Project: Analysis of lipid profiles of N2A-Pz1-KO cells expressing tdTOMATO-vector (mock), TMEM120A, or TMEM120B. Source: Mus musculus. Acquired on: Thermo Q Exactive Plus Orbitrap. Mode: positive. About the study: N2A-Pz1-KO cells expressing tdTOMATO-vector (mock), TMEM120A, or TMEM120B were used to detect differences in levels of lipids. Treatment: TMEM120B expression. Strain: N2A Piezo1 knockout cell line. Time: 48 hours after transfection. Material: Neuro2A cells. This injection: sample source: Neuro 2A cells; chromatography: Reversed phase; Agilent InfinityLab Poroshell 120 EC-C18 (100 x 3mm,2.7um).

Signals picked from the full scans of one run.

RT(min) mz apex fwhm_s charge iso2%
14.64 662.5709 1.7e7 10 1 10
14.64 812.6964 2.7e6 11 1 13
14.64 508.5447 2.0e6 10 1 9
14.64 603.5343 1.7e6 12 1 9
14.64 778.6584 1.5e6 13 1 -
14.64 643.5263 1.5e6 12 - -
14.64 667.5262 1.2e6 10 1 -
14.65 760.6204 6.3e6 12 1 11
14.65 644.5602 1.0e6 10 - -
14.66 815.6988 1.9e7 13 1 -
14.69 688.5866 1.3e6 13 - -
14.70 817.7049 2.7e6 13 1 -
14.70 537.5713 2.5e6 10 1 -
14.70 506.5292 1.1e6 11 1 -
14.71 819.6657 1.8e6 12 - -
14.71 626.5711 1.1e6 11 1 -
14.71 596.5607 1.1e6 12 1 -
14.72 786.6362 1.3e6 11 1 -
14.72 828.6828 2.6e6 13 1 -
14.73 646.5762 1.1e6 12 1 -
14.74 548.5033 1.2e7 11 1 8
14.74 679.5836 1.1e6 12 1 -
14.74 639.5905 8.3e5 15 - -
14.75 622.6125 5.2e6 11 1 10
14.75 674.6283 3.6e6 11 1 11
14.76 844.6777 1.4e7 13 1 -
14.78 802.6321 1.7e6 12 1 -
14.78 576.5344 8.4e5 11 1 -
14.79 870.6933 8.8e6 14 1 -
14.79 614.5711 1.2e7 10 1 9
14.79 648.6279 1.1e7 11 1 9
14.79 665.5900 4.8e6 12 1 -
14.79 630.6174 1.7e6 10 1 10
14.79 652.5866 1.1e6 12 1 -
14.82 555.5342 1.1e7 11 1 -
14.82 664.5866 9.9e6 12 - -
14.82 537.5237 4.2e6 12 1 8
14.82 579.5342 1.9e6 11 1 -
14.82 852.6465 1.2e6 13 1 -
14.83 600.5921 8.9e5 10 1 -
14.84 700.6440 9.6e5 11 1 -
14.85 640.5867 2.6e7 11 1 10
14.85 572.5606 1.0e7 10 1 8
14.85 605.5498 2.2e6 11 1 7
14.85 341.3045 1.4e6 15 1 -
14.85 529.4611 1.0e6 13 1 -
14.85 581.5497 5.3e6 12 1 9
14.85 645.5420 1.2e6 11 1 12
14.85 690.6022 1.2e6 11 1 -
14.86 636.6283 1.1e6 10 - -
14.87 563.5392 1.7e6 12 1 9
14.90 598.5762 1.1e7 11 1 7
14.90 997.6248 2.5e6 10 1 14
14.90 361.2214 1.1e6 342 - -
14.90 896.7096 9.4e5 16 1 -
14.90 672.5915 8.4e5 10 - -
14.91 832.7049 9.1e5 13 - -
14.91 788.6518 1.6e6 12 1 -
14.92 666.6021 1.2e7 11 1 9
14.92 804.6832 4.3e6 14 1 16
14.92 637.6963 1.1e6 10 - -
14.92 607.5655 1.0e6 19 - -
14.93 830.6984 5.9e6 14 1 -
14.93 536.5759 4.4e6 10 1 9
14.93 648.5919 1.2e6 11 1 10
14.94 624.5918 3.1e6 11 1 -
14.95 623.6805 9.3e5 10 1 -
14.96 565.6023 1.3e7 10 1 8
14.96 652.7067 3.2e6 11 1 10
14.96 534.5604 9.7e5 11 1 -
14.98 632.6329 1.7e6 11 1 -
14.99 650.6436 1.2e7 11 1 11
14.99 666.7223 4.2e6 13 1 12
14.99 830.6635 1.3e6 13 - -
14.99 856.7141 9.7e5 13 - -
14.99 692.6180 8.3e5 13 1 -
15.00 846.6934 4.8e6 14 1 16
15.02 872.7088 1.6e7 15 1 18
15.03 630.6024 3.4e6 11 1 9
15.03 899.7278 2.0e6 15 - -
15.05 898.7245 3.3e6 16 - -
15.09 583.5653 1.0e7 11 1 9
15.09 668.6178 4.3e6 11 - -
15.09 565.5549 4.1e6 11 1 9
15.09 604.5290 3.7e6 10 1 9
15.09 642.6025 3.6e6 11 1 10
15.09 369.3510 2.2e6 30 - -
15.09 656.6178 1.2e6 11 - -
15.12 648.6070 9.1e5 12 - -
15.13 600.5918 1.1e7 10 1 9
15.13 609.5808 3.1e6 11 1 9
15.13 669.6211 2.0e6 11 1 -
15.13 694.6333 1.9e6 11 - -
15.14 591.5703 9.7e5 11 - -
15.14 580.6215 9.1e5 10 1 -
15.16 680.7380 1.1e6 10 1 13
15.16 695.6367 9.1e5 11 - -
15.17 579.6180 2.3e6 11 - -
15.17 626.6074 6.6e6 11 1 7
15.17 832.7145 1.8e6 15 1 17
15.20 652.6229 1.1e6 11 1 -
15.22 858.7299 1.4e6 15 1 -
15.26 647.4578 3.1e6 10 1 11
15.26 754.6485 2.0e6 11 1 16
15.26 875.7283 1.3e6 15 1 8
15.26 744.5913 8.9e5 11 1 -
15.27 900.7401 5.0e6 16 1 -
15.28 658.6334 5.3e6 11 1 11
15.30 902.7510 8.6e5 29 - -
15.31 670.6335 2.1e6 11 1 9
15.32 926.7559 1.5e6 16 1 -
15.34 611.5966 3.1e6 11 1 10
15.34 696.6490 3.1e6 11 1 -
15.34 593.5860 1.2e6 11 1 10
15.34 593.9415 9.4e5 464 - -
15.36 628.6231 3.8e6 11 1 -
15.36 637.6122 1.2e6 11 1 11
15.36 722.6647 1.1e6 11 1 -
15.41 654.6387 2.8e6 10 1 -
15.42 596.5606 1.0e6 10 1 -
15.43 826.7121 8.6e5 10 1 15
15.47 852.7276 1.3e6 11 1 14
15.53 928.7716 1.9e6 17 1 -
15.55 687.6682 1.2e6 10 1 4
15.57 686.6648 2.5e6 10 - -
15.57 954.7872 1.1e6 17 - -
15.58 698.6647 3.0e6 10 1 -
15.58 724.6803 2.5e6 10 1 -
15.58 639.6279 1.3e6 11 1 -
15.60 656.6543 1.7e6 10 1 -
15.61 565.9102 9.4e5 456 1 -
15.63 682.6699 1.1e6 11 1 7
15.66 817.6090 1.4e6 11 - -
15.66 598.5762 1.4e6 10 1 7
15.67 812.6542 1.4e7 10 1 18
15.67 840.6851 1.2e6 11 1 17
15.68 795.6277 1.5e6 10 1 19
15.68 882.7324 9.4e5 11 1 22
15.68 818.6123 8.6e5 11 - -
15.74 880.7589 8.8e5 10 1 -
15.80 956.8029 1.2e6 19 - -
15.81 740.6754 1.4e6 11 1 13
15.82 726.6963 1.3e6 10 1 14
15.82 877.7820 1.2e6 11 1 19
15.83 982.8186 1.3e6 18 1 -
15.84 752.7117 8.6e5 11 1 -
15.85 766.6908 1.6e6 11 1 12
15.94 556.5658 1.3e7 10 1 9
15.94 539.5393 1.7e6 10 1 8
15.94 561.5209 1.3e6 11 1 -
15.94 792.7065 1.0e6 11 - -
15.96 582.5813 5.8e6 10 1 7
16.01 608.5968 1.2e6 10 1 6
16.07 570.5813 9.2e5 11 1 8
16.08 768.7065 3.9e6 10 1 14
16.11 880.7166 2.1e6 10 1 21
16.11 1010.8498 1.0e6 20 1 24
16.13 794.7221 5.5e6 11 1 15
16.21 820.7377 3.6e6 11 1 -
16.27 589.5520 1.9e6 10 1 9
16.27 846.7532 1.4e6 13 1 -
16.28 567.5705 2.1e6 10 1 9
16.29 584.5970 1.9e7 9 1 9
16.29 808.7379 9.2e5 11 1 -
16.29 612.6283 8.6e5 9 1 12
16.32 610.6123 3.4e6 9 1 5
16.39 796.7377 6.7e6 10 1 16
16.39 834.7521 2.1e6 12 1 17
16.41 829.7969 2.6e7 11 1 16
16.41 828.7910 1.7e6 10 - -
16.41 913.8906 1.4e6 10 - -
16.41 899.8749 1.3e6 11 1 22
16.42 857.8278 1.5e6 11 1 17
16.45 822.7535 1.2e7 11 1 16
16.48 723.6613 5.5e6 14 1 13
16.48 716.6176 2.6e6 14 1 13
16.49 848.7684 9.6e6 12 1 18
16.55 884.7896 1.0e6 14 1 16
16.56 875.7875 2.2e6 12 - -
16.57 754.7270 2.3e6 11 1 15
16.59 874.7841 3.6e6 13 - -
16.60 836.7690 1.1e6 12 - -
16.61 780.7427 2.7e6 11 1 15
16.67 612.6280 8.2e6 10 1 9
16.67 617.5832 8.7e5 9 1 11
16.68 806.7585 1.2e6 11 1 14
16.68 900.7998 1.1e6 17 1 -
16.68 862.7843 9.0e5 12 1 -
16.70 688.6016 1.0e6 10 - -
16.74 824.7690 8.9e6 10 1 17
16.77 855.7394 1.4e6 11 1 -
16.77 920.8623 8.7e5 11 1 22
16.77 850.7844 1.7e7 11 1 19
16.77 934.8781 8.3e5 11 1 24
16.83 876.7997 1.5e7 12 1 21
16.83 881.7548 1.3e6 11 1 19
16.86 664.6015 1.2e6 10 1 13
16.87 902.8152 5.8e6 13 1 23
16.88 714.6170 2.2e6 10 1 -
16.93 782.7583 8.0e6 11 1 16
16.93 912.8205 8.6e5 15 1 -
16.94 509.4921 9.4e5 11 - -
16.94 537.5234 8.5e5 12 1 10
16.96 864.7999 8.9e5 12 1 -
16.97 813.7289 1.2e6 11 1 20
16.98 808.7739 1.1e7 11 1 16
16.98 878.8511 8.7e5 11 1 -
17.01 928.8309 8.6e5 17 - -
17.02 690.6171 1.1e7 10 1 14
17.02 695.5723 1.1e6 10 1 14
17.03 834.7895 5.4e6 12 1 17
17.03 641.6050 1.7e6 10 1 5
17.06 369.3509 2.5e7 17 1 4
17.06 640.6016 3.4e6 10 - -
17.06 645.5569 9.3e5 11 1 -
17.12 852.7999 7.0e6 10 1 -
17.12 860.8051 1.2e6 15 - -
17.15 666.6172 9.4e6 11 1 12
17.15 883.7708 1.1e6 11 1 20
17.15 671.5724 9.6e5 11 1 13
17.16 878.8155 1.4e7 11 1 19
17.20 904.8310 1.0e7 12 1 -
17.23 909.7863 9.8e5 10 1 -
17.26 930.8466 2.7e6 13 1 26
17.26 692.6331 1.4e6 10 1 -
17.28 654.6173 9.2e5 10 1 -
17.31 880.8673 1.2e6 12 1 22
17.31 894.8833 1.1e6 13 1 -
17.32 815.7449 1.4e6 10 1 18
17.33 810.7898 1.3e7 11 1 17
17.34 537.5234 2.1e6 12 1 8
17.34 793.7633 9.1e5 11 - -
17.38 906.8828 1.5e6 12 1 20
17.39 836.8052 2.1e7 11 1 19
17.39 841.7601 2.0e6 11 1 19
17.39 819.7787 8.3e5 11 1 19
17.40 864.8280 2.1e6 13 1 -
17.40 563.5389 1.5e6 12 1 7
17.40 448.3263 9.4e5 347 - -
17.40 920.8988 1.5e6 12 1 -
17.43 862.8206 1.1e7 12 1 -
17.44 867.7757 1.0e6 13 1 -
17.47 642.6172 9.7e5 11 1 14
17.47 680.6316 2.7e6 18 - -
17.49 674.6704 1.9e6 12 - -
17.49 703.7077 1.0e6 16 - -
17.50 369.3511 1.3e8 12 1 4
17.50 681.6351 1.3e6 17 1 -
17.51 675.6764 2.9e7 12 1 12
17.51 889.8395 1.2e6 17 - -
17.52 673.5881 1.4e6 16 - -
17.53 668.6329 1.4e7 12 1 12
17.53 462.3418 9.2e5 226 - -
17.53 880.8311 3.3e6 11 1 -
17.55 888.8362 1.8e6 18 - -
17.57 906.8467 6.0e6 11 1 20
17.62 850.8206 9.7e5 12 - -
17.63 932.8624 4.2e6 12 1 23
17.68 958.8780 1.1e6 13 1 32
17.75 843.7760 1.4e6 12 1 17
17.75 821.7946 8.5e5 11 - -
17.77 838.8210 1.3e7 11 1 18
17.77 922.9145 9.3e5 11 - -
17.78 565.5546 1.7e6 12 1 8
17.78 908.8987 9.9e5 12 1 23
17.80 934.9143 1.0e6 13 - -
17.80 948.9300 1.0e6 12 - -
17.82 864.8365 1.7e7 12 1 20
17.83 869.7914 2.0e6 13 1 18
17.84 591.5701 8.8e5 11 1 8
17.87 890.8519 7.3e6 13 1 23
17.92 895.8071 9.6e5 13 - -
17.98 916.8676 1.2e6 16 1 -
17.99 908.8627 1.6e6 12 1 21
18.02 696.6641 1.1e6 12 1 -
18.03 934.8783 3.2e6 12 1 23
18.08 960.8939 2.3e6 13 1 24
18.25 866.8524 6.8e6 11 1 20
18.25 871.8075 1.2e6 11 1 20
18.30 892.8679 8.7e6 12 1 22
18.30 897.8229 1.4e6 14 - -
18.33 898.8262 9.2e5 13 - -
18.36 918.8834 4.1e6 14 1 25
18.49 936.8943 1.2e6 12 1 21
18.55 962.9099 2.4e6 13 1 24
18.58 988.9255 1.6e6 13 1 27
18.80 894.8838 2.9e6 12 1 -
18.84 920.8994 4.5e6 13 1 24
18.84 925.8544 9.5e5 13 1 23
18.89 946.9149 2.0e6 14 1 -
19.10 990.9414 1.4e6 13 1 25
19.21 369.3511 1.5e6 13 1 4
19.37 923.9189 9.0e5 12 1 -
19.39 922.9155 1.3e6 12 - -
19.43 949.9343 1.5e6 13 1 9
19.45 948.9310 2.2e6 13 - -
19.46 974.9466 9.3e5 14 - -
19.94 369.3512 1.1e6 13 1 4
20.10 976.9625 8.3e5 15 1 27
